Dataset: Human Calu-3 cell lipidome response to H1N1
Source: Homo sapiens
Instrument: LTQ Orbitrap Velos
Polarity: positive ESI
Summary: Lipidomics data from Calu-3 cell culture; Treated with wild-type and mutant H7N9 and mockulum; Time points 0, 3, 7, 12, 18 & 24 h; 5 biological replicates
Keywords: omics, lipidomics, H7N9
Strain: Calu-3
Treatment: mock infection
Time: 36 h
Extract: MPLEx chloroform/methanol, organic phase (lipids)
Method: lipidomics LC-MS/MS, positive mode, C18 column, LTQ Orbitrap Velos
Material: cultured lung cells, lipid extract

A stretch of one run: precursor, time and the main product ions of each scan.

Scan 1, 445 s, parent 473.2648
pic 415.3366 intensité 1000
pic 455.4477 intensité 399
pic 456.3787 intensité 173
pic 417.4094 intensité 158
pic 414.0594 intensité 141
pic 413.1192 intensité 100
pic 429.0933 intensité 84
pic 437.3452 intensité 80
pic 305.2636 intensité 64
pic 406.8709 intensité 63
pic 300.9709 intensité 63
pic 390.9253 intensité 57
pic 375.1707 intensité 52
pic 326.9504 intensité 48

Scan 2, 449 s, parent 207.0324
pic 189.2026 intensité 1000
pic 203.1009 intensité 201
pic 129.0828 intensité 191
pic 147.1545 intensité 187
pic 150.9959 intensité 184
pic 165.0338 intensité 157
pic 190.0001 intensité 133
pic 165.9571 intensité 102
pic 148.0616 intensité 99
pic 137.0480 intensité 90
pic 161.1560 intensité 88
pic 91.0343 intensité 80
pic 135.1207 intensité 62
pic 149.0801 intensité 59

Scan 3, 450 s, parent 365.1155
pic 347.1739 intensité 1000
pic 307.1985 intensité 338
pic 262.2354 intensité 176
pic 348.1915 intensité 142
pic 319.2423 intensité 106
pic 321.2167 intensité 101
pic 305.0046 intensité 100
pic 249.2221 intensité 93
pic 219.1263 intensité 89
pic 159.0849 intensité 86
pic 126.0802 intensité 70
pic 306.2875 intensité 58
pic 153.0328 intensité 51
pic 337.3272 intensité 51

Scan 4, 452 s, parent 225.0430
pic 207.1317 intensité 1000
pic 209.0233 intensité 418
pic 105.1295 intensité 251
pic 179.2169 intensité 125
pic 208.1435 intensité 84
pic 123.0117 intensité 75
pic 197.1443 intensité 61
pic 153.1026 intensité 60
pic 149.1638 intensité 52
pic 167.0268 intensité 50
pic 154.0220 intensité 50
pic 109.0962 intensité 47
pic 137.0425 intensité 45
pic 119.0815 intensité 33

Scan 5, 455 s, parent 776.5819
pic 591.6600 intensité 1000
pic 759.2421 intensité 372
pic 758.2657 intensité 344
pic 678.4801 intensité 191
pic 592.7976 intensité 188
pic 721.3069 intensité 140
pic 703.6191 intensité 133
pic 184.0458 intensité 125
pic 743.7926 intensité 119
pic 636.3745 intensité 119
pic 680.9083 intensité 116
pic 588.3030 intensité 114
pic 754.1859 intensité 111
pic 716.8226 intensité 108

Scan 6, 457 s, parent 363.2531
pic 247.0411 intensité 1000
pic 99.0750 intensité 251
pic 345.1321 intensité 241
pic 148.9462 intensité 176
pic 265.1079 intensité 169
pic 303.1148 intensité 79
pic 346.0407 intensité 61
pic 280.9373 intensité 49
pic 331.1288 intensité 35
pic 275.0507 intensité 34
pic 303.8702 intensité 32
pic 319.2182 intensité 31
pic 327.2071 intensité 30
pic 321.1493 intensité 29

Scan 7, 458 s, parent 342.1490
pic 325.0935 intensité 1000
pic 105.0368 intensité 212
pic 324.1124 intensité 158
pic 221.0591 intensité 104

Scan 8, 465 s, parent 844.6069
pic 659.7133 intensité 1000
pic 757.5734 intensité 221
pic 826.4491 intensité 170
pic 603.4879 intensité 104
pic 659.0394 intensité 98
pic 759.7512 intensité 96
pic 564.2225 intensité 73
pic 782.0150 intensité 71
pic 810.6499 intensité 70
pic 660.5307 intensité 69
pic 697.3383 intensité 68
pic 785.5065 intensité 66
pic 743.1602 intensité 64
pic 769.4274 intensité 57

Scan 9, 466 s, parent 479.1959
pic 423.1269 intensité 1000
pic 369.1726 intensité 193
pic 449.2040 intensité 51
pic 461.3688 intensité 27
pic 424.1131 intensité 24
pic 313.1885 intensité 22

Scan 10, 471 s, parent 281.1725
pic 263.2045 intensité 1000
pic 245.2084 intensité 254
pic 105.0001 intensité 86
pic 221.0953 intensité 78
pic 249.1180 intensité 60
pic 233.0776 intensité 55
pic 128.9861 intensité 54
pic 155.0268 intensité 53
pic 271.7797 intensité 52
pic 217.2650 intensité 48
pic 203.0516 intensité 46
pic 237.0282 intensité 44
pic 143.0575 intensité 43
pic 161.0446 intensité 43

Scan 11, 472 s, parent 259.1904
pic 105.1103 intensité 1000
pic 104.1068 intensité 871
pic 195.1170 intensité 755
pic 203.0610 intensité 588
pic 198.1832 intensité 518
pic 147.0217 intensité 401
pic 189.2043 intensité 287
pic 111.8515 intensité 254
pic 147.9752 intensité 238

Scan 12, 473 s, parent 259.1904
pic 241.2106 intensité 1000
pic 147.0720 intensité 277
pic 199.0691 intensité 264
pic 242.0948 intensité 196
pic 228.9273 intensité 165
pic 231.0956 intensité 129
pic 213.1026 intensité 115
pic 217.1925 intensité 106
pic 232.2347 intensité 102
pic 201.0619 intensité 98
pic 104.1416 intensité 87
pic 161.1196 intensité 84
pic 187.9364 intensité 76
pic 227.1695 intensité 70

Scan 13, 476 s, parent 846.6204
pic 661.6272 intensité 1000
pic 828.5192 intensité 316
pic 564.2338 intensité 215
pic 562.3573 intensité 153
pic 605.6541 intensité 147
pic 759.3245 intensité 103
pic 843.6151 intensité 87
pic 803.7972 intensité 76
pic 783.5376 intensité 73
pic 787.6156 intensité 67
pic 580.4061 intensité 67
pic 758.2639 intensité 58
pic 802.4386 intensité 54
pic 633.8540 intensité 53

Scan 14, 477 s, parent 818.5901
pic 633.6628 intensité 1000
pic 731.5309 intensité 588
pic 783.3676 intensité 265
pic 759.2754 intensité 226
pic 756.0098 intensité 182
pic 788.8988 intensité 179
pic 800.7428 intensité 174
pic 790.7394 intensité 151
pic 801.5913 intensité 137
pic 758.0245 intensité 130
pic 784.1421 intensité 127
pic 729.3582 intensité 120
pic 733.5413 intensité 103
pic 534.2667 intensité 98

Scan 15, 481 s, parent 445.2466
pic 427.2552 intensité 1000
pic 429.2668 intensité 852
pic 400.8589 intensité 430
pic 428.4980 intensité 370
pic 436.9573 intensité 329
pic 351.2392 intensité 172
pic 384.8620 intensité 159
pic 325.2566 intensité 151
pic 403.4235 intensité 151
pic 283.0954 intensité 149
pic 359.8555 intensité 142
pic 261.0681 intensité 124
pic 104.0974 intensité 122
pic 407.1920 intensité 117

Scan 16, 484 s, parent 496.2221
pic 440.1125 intensité 1000
pic 439.1201 intensité 232
pic 370.0861 intensité 191
pic 478.2705 intensité 141
pic 479.2725 intensité 126
pic 311.1988 intensité 104
pic 314.0790 intensité 27

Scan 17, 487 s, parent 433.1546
pic 377.0302 intensité 1000
pic 320.9396 intensité 625
pic 279.0648 intensité 303
pic 322.8957 intensité 169
pic 244.9310 intensité 153
pic 335.1458 intensité 104
pic 222.9703 intensité 94
pic 215.0704 intensité 79
pic 159.0030 intensité 30
pic 318.9484 intensité 28
pic 187.0208 intensité 26
pic 226.9137 intensité 24
pic 271.1836 intensité 21

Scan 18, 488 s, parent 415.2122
pic 119.0473 intensité 1000
pic 299.1028 intensité 400
pic 295.1242 intensité 285
pic 397.1348 intensité 100
pic 277.1350 intensité 88
pic 315.2122 intensité 83
pic 126.9341 intensité 72
pic 279.1584 intensité 70
pic 199.0983 intensité 63
pic 297.2029 intensité 61
pic 247.1593 intensité 47
pic 133.0503 intensité 44
pic 259.0471 intensité 32
pic 398.3919 intensité 30

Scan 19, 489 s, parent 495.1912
pic 439.1530 intensité 1000
pic 369.1795 intensité 151

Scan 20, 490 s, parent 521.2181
pic 503.2603 intensité 1000
pic 463.2603 intensité 547
pic 504.3665 intensité 387
pic 465.2223 intensité 199
pic 423.3283 intensité 172
pic 461.4549 intensité 148
pic 436.0599 intensité 130
pic 403.2546 intensité 124
pic 477.3300 intensité 120
pic 485.2770 intensité 101
pic 458.1952 intensité 88
pic 445.2726 intensité 88
pic 460.6753 intensité 75
pic 375.0944 intensité 71

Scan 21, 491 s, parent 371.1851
pic 271.0023 intensité 1000
pic 355.0156 intensité 948
pic 259.0989 intensité 660
pic 241.1038 intensité 204
pic 353.1014 intensité 151
pic 128.9654 intensité 145
pic 146.9514 intensité 142
pic 268.2737 intensité 71
pic 329.0652 intensité 67
pic 242.9946 intensité 38
pic 282.9703 intensité 38
pic 354.1785 intensité 37
pic 197.0539 intensité 36
pic 326.9531 intensité 35

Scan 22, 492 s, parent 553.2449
pic 495.2032 intensité 1000
pic 535.2027 intensité 497
pic 536.0837 intensité 393
pic 493.1326 intensité 81
pic 372.0865 intensité 56
pic 311.1952 intensité 56
pic 480.2686 intensité 51
pic 221.0750 intensité 43
pic 512.2321 intensité 42
pic 222.0423 intensité 42
pic 523.2427 intensité 38
pic 520.2520 intensité 36
pic 521.3889 intensité 33
pic 479.2011 intensité 32

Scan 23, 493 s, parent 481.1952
pic 481.2013 intensité 1000
pic 425.1387 intensité 621
pic 371.1887 intensité 476
pic 424.1360 intensité 181
pic 315.1255 intensité 149
pic 370.1861 intensité 129
pic 369.1816 intensité 113
pic 314.1226 intensité 100
pic 181.0258 intensité 96
pic 313.1208 intensité 65
pic 285.1147 intensité 51
pic 111.0208 intensité 47
pic 179.0470 intensité 43
pic 163.0523 intensité 42

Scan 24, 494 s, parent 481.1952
pic 424.1308 intensité 1000
pic 464.1711 intensité 733
pic 425.1281 intensité 542
pic 423.1227 intensité 232
pic 370.1435 intensité 206
pic 371.1460 intensité 82
pic 463.2521 intensité 63
pic 369.1714 intensité 50
pic 314.1441 intensité 22

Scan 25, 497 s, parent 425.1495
pic 407.1926 intensité 1000
pic 408.2247 intensité 429
pic 367.3278 intensité 367
pic 406.4363 intensité 259
pic 380.9714 intensité 219
pic 389.2246 intensité 170
pic 369.1595 intensité 163
pic 365.8879 intensité 132
pic 383.1938 intensité 117
pic 281.1699 intensité 116
pic 416.2598 intensité 107
pic 419.3127 intensité 104
pic 397.4574 intensité 101
pic 415.3196 intensité 101

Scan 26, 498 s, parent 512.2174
pic 494.3094 intensité 1000
pic 495.2311 intensité 972
pic 184.0975 intensité 195
pic 503.5757 intensité 153
pic 452.0541 intensité 101
pic 468.1382 intensité 86
pic 490.1232 intensité 82
pic 451.1413 intensité 77
pic 467.3248 intensité 76
pic 471.1440 intensité 70
pic 427.2237 intensité 69
pic 450.2344 intensité 51
pic 453.8782 intensité 50
pic 453.0993 intensité 47

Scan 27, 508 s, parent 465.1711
pic 433.1556 intensité 1000
pic 409.1174 intensité 986
pic 387.1650 intensité 635
pic 408.0939 intensité 249
pic 407.1178 intensité 45
pic 331.1589 intensité 34
pic 447.2375 intensité 24
pic 377.1404 intensité 21

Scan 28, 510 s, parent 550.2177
pic 221.0841 intensité 1000
pic 225.0424 intensité 556
pic 149.0447 intensité 482
pic 239.0946 intensité 425
pic 299.0613 intensité 261
pic 281.0507 intensité 248
pic 295.1029 intensité 233
pic 369.1221 intensité 156
pic 355.0690 intensité 105
pic 167.0555 intensité 77
pic 207.0319 intensité 40
pic 147.0653 intensité 34
pic 209.0098 intensité 33
pic 227.0204 intensité 26

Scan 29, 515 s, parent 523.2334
pic 505.1379 intensité 1000
pic 463.1115 intensité 997
pic 338.2732 intensité 626
pic 465.0885 intensité 228
pic 506.1336 intensité 189
pic 479.2403 intensité 155
pic 337.3179 intensité 86
pic 514.2696 intensité 78
pic 425.3376 intensité 77
pic 466.0925 intensité 51
pic 487.1356 intensité 47
pic 463.9107 intensité 47
pic 480.0942 intensité 43
pic 202.1756 intensité 38

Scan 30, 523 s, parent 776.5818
pic 591.6598 intensité 1000
pic 732.7705 intensité 274
pic 741.4088 intensité 177
pic 758.3527 intensité 176
pic 678.6017 intensité 163
pic 759.3401 intensité 149
pic 744.7623 intensité 111
pic 184.0641 intensité 108
pic 760.5811 intensité 83
pic 505.1190 intensité 82
pic 701.9364 intensité 77
pic 746.9257 intensité 74
pic 552.3691 intensité 70
pic 740.4579 intensité 69

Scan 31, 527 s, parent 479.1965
pic 423.1040 intensité 1000
pic 369.1368 intensité 201
pic 424.1034 intensité 86
pic 313.2082 intensité 27

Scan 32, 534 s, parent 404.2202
pic 349.0596 intensité 1000
pic 175.0510 intensité 137
pic 163.0516 intensité 118
pic 390.4373 intensité 97
pic 273.0297 intensité 97
pic 371.0390 intensité 91
pic 203.9743 intensité 88
pic 95.1216 intensité 78
pic 228.0159 intensité 73
pic 236.1461 intensité 72

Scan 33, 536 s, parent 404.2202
pic 386.1675 intensité 1000
pic 349.0432 intensité 498
pic 306.1202 intensité 377
pic 215.0398 intensité 277
pic 255.0281 intensité 267
pic 345.8964 intensité 257
pic 357.1039 intensité 206
pic 368.2224 intensité 200
pic 202.1287 intensité 200
pic 175.0592 intensité 174
pic 339.0557 intensité 166
pic 206.0575 intensité 158
pic 146.9582 intensité 138
pic 374.4375 intensité 125

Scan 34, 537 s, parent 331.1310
pic 275.1340 intensité 1000
pic 174.9437 intensité 824
pic 231.0552 intensité 470
pic 226.9818 intensité 105
pic 313.0646 intensité 66
pic 181.0530 intensité 59
pic 101.0828 intensité 34
pic 253.0856 intensité 32
pic 275.8571 intensité 26
pic 285.3006 intensité 25
pic 237.1389 intensité 25
pic 271.1191 intensité 24
pic 203.1460 intensité 23
pic 261.2948 intensité 21

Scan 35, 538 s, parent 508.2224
pic 463.1222 intensité 1000
pic 490.2307 intensité 333
pic 491.3128 intensité 128
pic 499.4048 intensité 111
pic 448.1707 intensité 100
pic 492.6548 intensité 89
pic 122.1120 intensité 76
pic 464.1880 intensité 70
pic 461.8935 intensité 64
pic 410.1018 intensité 63
pic 418.2110 intensité 61
pic 450.1671 intensité 47
pic 367.9465 intensité 40
pic 445.2631 intensité 39

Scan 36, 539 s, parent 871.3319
pic 409.2182 intensité 1000
pic 853.2531 intensité 626
pic 784.5298 intensité 422
pic 809.0853 intensité 254
pic 770.7643 intensité 221
pic 783.5967 intensité 169
pic 811.6774 intensité 166
pic 854.7073 intensité 145
pic 700.7885 intensité 124
pic 810.8243 intensité 123
pic 860.5291 intensité 122
pic 868.7277 intensité 119
pic 835.1150 intensité 117
pic 485.2163 intensité 115

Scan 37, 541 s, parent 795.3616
pic 409.2600 intensité 1000
pic 697.6982 intensité 734
pic 750.1486 intensité 536
pic 777.1575 intensité 509
pic 735.3671 intensité 463
pic 768.1464 intensité 287
pic 777.7986 intensité 173
pic 697.0396 intensité 160
pic 764.0374 intensité 155
pic 775.0450 intensité 151
pic 723.2139 intensité 147
pic 343.2592 intensité 141
pic 723.8284 intensité 140
pic 607.0293 intensité 129

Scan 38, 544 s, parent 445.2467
pic 429.1118 intensité 1000
pic 427.2052 intensité 592
pic 428.2854 intensité 189
pic 401.0502 intensité 137
pic 333.2924 intensité 106
pic 309.1732 intensité 102
pic 387.0555 intensité 83
pic 400.1458 intensité 82
pic 407.1123 intensité 73
pic 436.8931 intensité 71
pic 337.2007 intensité 69
pic 255.2071 intensité 68
pic 415.2086 intensité 61
pic 399.1728 intensité 58

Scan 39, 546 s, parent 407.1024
pic 351.0004 intensité 1000
pic 388.2731 intensité 97
pic 389.0671 intensité 96
pic 347.8391 intensité 31
pic 295.0165 intensité 28
pic 390.0312 intensité 27
pic 176.8952 intensité 25
pic 375.2799 intensité 21
pic 257.2120 intensité 21

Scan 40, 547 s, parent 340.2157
pic 323.2084 intensité 1000
pic 322.0619 intensité 471
pic 183.0764 intensité 149
pic 158.0266 intensité 112
pic 325.0096 intensité 88
pic 297.0758 intensité 71
pic 280.1319 intensité 55
pic 294.1015 intensité 52
pic 282.1192 intensité 40
pic 250.1867 intensité 40
pic 287.1974 intensité 34
pic 190.2341 intensité 34
pic 265.0311 intensité 33
pic 280.8955 intensité 33

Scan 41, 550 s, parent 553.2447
pic 495.1899 intensité 1000
pic 536.1823 intensité 439
pic 535.3284 intensité 196
pic 534.6445 intensité 96
pic 492.9355 intensité 69
pic 221.9722 intensité 65
pic 372.0715 intensité 63
pic 223.0449 intensité 55
pic 446.1265 intensité 48
pic 221.0735 intensité 46
pic 296.2257 intensité 45
pic 371.1125 intensité 43
pic 370.2578 intensité 43
pic 509.2662 intensité 37

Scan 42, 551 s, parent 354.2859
pic 103.0482 intensité 1000
pic 175.0383 intensité 811
pic 337.1864 intensité 480
pic 336.2210 intensité 109
pic 266.9189 intensité 22

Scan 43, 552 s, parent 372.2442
pic 356.0619 intensité 1000
pic 260.1540 intensité 519
pic 354.2141 intensité 410
pic 316.1013 intensité 266
pic 259.1797 intensité 259
pic 355.2457 intensité 234
pic 129.0764 intensité 112
pic 283.2668 intensité 102
pic 327.1181 intensité 94
pic 147.0635 intensité 94
pic 329.8022 intensité 92
pic 312.0785 intensité 86
pic 242.2209 intensité 72
pic 252.1309 intensité 56

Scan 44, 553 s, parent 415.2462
pic 327.1464 intensité 1000
pic 119.0309 intensité 594
pic 117.0114 intensité 580
pic 315.1004 intensité 384
pic 279.0687 intensité 240
pic 397.1949 intensité 222
pic 299.1009 intensité 198
pic 295.0798 intensité 181
pic 227.0500 intensité 97
pic 355.1372 intensité 59
pic 277.1655 intensité 58
pic 127.0343 intensité 47
pic 133.0836 intensité 46
pic 370.0866 intensité 31

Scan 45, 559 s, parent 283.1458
pic 265.1728 intensité 1000
pic 227.0718 intensité 932
pic 241.1901 intensité 252
pic 223.1661 intensité 205
pic 251.1630 intensité 169
pic 247.3091 intensité 128
pic 133.1499 intensité 86
pic 253.2369 intensité 82
pic 89.1068 intensité 77
pic 248.2919 intensité 75
pic 255.1288 intensité 74
pic 233.1207 intensité 68
pic 177.1852 intensité 68
pic 234.2116 intensité 50

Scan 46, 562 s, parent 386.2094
pic 369.2102 intensité 1000
pic 368.2612 intensité 319
pic 326.0052 intensité 233
pic 297.3061 intensité 141
pic 342.1393 intensité 118
pic 354.3372 intensité 96
pic 327.8267 intensité 95
pic 282.1003 intensité 74
pic 350.3172 intensité 73
pic 341.2218 intensité 64
pic 264.1918 intensité 56
pic 327.0653 intensité 55
pic 344.3371 intensité 48
pic 324.2896 intensité 46

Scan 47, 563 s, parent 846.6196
pic 661.6396 intensité 1000
pic 829.5304 intensité 347
pic 564.2871 intensité 306
pic 828.3884 intensité 196
pic 562.3847 intensité 177
pic 786.4592 intensité 166
pic 748.5967 intensité 153
pic 679.5355 intensité 136
pic 824.7194 intensité 130
pic 801.8088 intensité 129
pic 765.2468 intensité 115
pic 816.3116 intensité 92
pic 825.7720 intensité 91
pic 818.6328 intensité 90

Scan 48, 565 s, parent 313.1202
pic 257.0153 intensité 1000
pic 83.0411 intensité 291
pic 193.0721 intensité 221
pic 295.2264 intensité 195
pic 205.0428 intensité 194
pic 174.9789 intensité 188
pic 227.0635 intensité 88
pic 313.1243 intensité 83
pic 183.0924 intensité 64
pic 239.1491 intensité 58
pic 267.1763 intensité 57
pic 253.2472 intensité 49
pic 149.0293 intensité 48
pic 91.1238 intensité 39

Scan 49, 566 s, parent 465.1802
pic 433.1328 intensité 1000
pic 387.1637 intensité 641
pic 409.0790 intensité 256
pic 331.1034 intensité 37
pic 377.1206 intensité 32
pic 447.3656 intensité 21

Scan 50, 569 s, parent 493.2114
pic 493.2112 intensité 1000
pic 437.1487 intensité 455
pic 369.1822 intensité 444
pic 313.1197 intensité 112
pic 181.0259 intensité 68
pic 193.0621 intensité 41
pic 283.1091 intensité 39
pic 177.0673 intensité 35
pic 125.0362 intensité 33
pic 207.0776 intensité 33
pic 381.0866 intensité 10

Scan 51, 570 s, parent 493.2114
pic 437.1342 intensité 1000
pic 369.1677 intensité 226
pic 475.1429 intensité 41
pic 484.6530 intensité 22
pic 313.1307 intensité 22
pic 193.0291 intensité 21

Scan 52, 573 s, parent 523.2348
pic 505.1505 intensité 1000
pic 338.3021 intensité 490
pic 465.2474 intensité 482
pic 385.2878 intensité 195
pic 425.1326 intensité 116
pic 337.3103 intensité 103
pic 463.0185 intensité 82
pic 479.1458 intensité 68
pic 175.0991 intensité 66
pic 506.2508 intensité 64
pic 463.9099 intensité 59
pic 466.7241 intensité 46
pic 429.2239 intensité 34
pic 470.6889 intensité 33

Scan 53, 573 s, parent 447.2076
pic 447.2059 intensité 1000
pic 353.1875 intensité 300
pic 391.1434 intensité 156
pic 165.0309 intensité 34
pic 297.1249 intensité 30
pic 241.0620 intensité 15
pic 163.0520 intensité 10
pic 335.0797 intensité 8

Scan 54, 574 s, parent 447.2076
pic 391.1419 intensité 1000
pic 353.1823 intensité 633
pic 289.1643 intensité 58
pic 311.1502 intensité 47
pic 429.1754 intensité 47
pic 141.1751 intensité 35
pic 335.1603 intensité 34
pic 297.1126 intensité 30
pic 387.2568 intensité 21

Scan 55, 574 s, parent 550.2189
pic 221.0843 intensité 1000
pic 225.0427 intensité 582
pic 149.0448 intensité 481
pic 239.0949 intensité 426
pic 299.0613 intensité 276
pic 281.0510 intensité 230
pic 295.1033 intensité 204
pic 167.0554 intensité 94
pic 355.0696 intensité 79
pic 369.1223 intensité 74
pic 207.0324 intensité 49
pic 184.0730 intensité 33
pic 227.0226 intensité 31
pic 285.0100 intensité 28

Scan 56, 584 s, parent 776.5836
pic 591.6615 intensité 1000
pic 759.6288 intensité 224
pic 741.7709 intensité 215
pic 758.7706 intensité 127
pic 660.9984 intensité 113
pic 732.1299 intensité 83
pic 722.4373 intensité 80
pic 757.9591 intensité 76
pic 509.3993 intensité 67
pic 691.2859 intensité 67
pic 690.1284 intensité 65
pic 371.3766 intensité 64
pic 760.4543 intensité 59
pic 620.5121 intensité 54

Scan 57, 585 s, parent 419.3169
pic 275.1399 intensité 1000
pic 127.0479 intensité 585
pic 293.1393 intensité 551
pic 401.2122 intensité 282
pic 402.1917 intensité 153
pic 274.3204 intensité 146
pic 149.0195 intensité 104
pic 410.8601 intensité 92
pic 359.1497 intensité 85
pic 375.0942 intensité 63
pic 363.1898 intensité 56
pic 71.0708 intensité 48
pic 334.8277 intensité 44
pic 374.2354 intensité 41

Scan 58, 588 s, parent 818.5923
pic 633.6708 intensité 1000
pic 801.5822 intensité 428
pic 809.2357 intensité 228
pic 787.5956 intensité 201
pic 800.6564 intensité 197
pic 731.6050 intensité 152
pic 755.1827 intensité 121
pic 768.1495 intensité 97
pic 745.9545 intensité 88
pic 492.8409 intensité 85
pic 775.3806 intensité 84
pic 506.3564 intensité 81
pic 720.6364 intensité 78
pic 796.6837 intensité 77

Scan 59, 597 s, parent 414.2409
pic 369.1448 intensité 1000
pic 396.2304 intensité 121
pic 147.1338 intensité 56
pic 405.8773 intensité 49
pic 129.0677 intensité 43
pic 313.1095 intensité 40
pic 397.2798 intensité 28
pic 353.9042 intensité 27
pic 370.1072 intensité 27
pic 382.0654 intensité 21

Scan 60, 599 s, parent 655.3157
pic 543.1901 intensité 1000
pic 599.2532 intensité 885
pic 369.1825 intensité 485
pic 313.1200 intensité 319
pic 655.3149 intensité 241
pic 487.1287 intensité 130
pic 283.1093 intensité 115
pic 181.0258 intensité 92
pic 227.0461 intensité 32
pic 175.0159 intensité 22
pic 517.3707 intensité 21
pic 331.1308 intensité 21
pic 231.0766 intensité 21
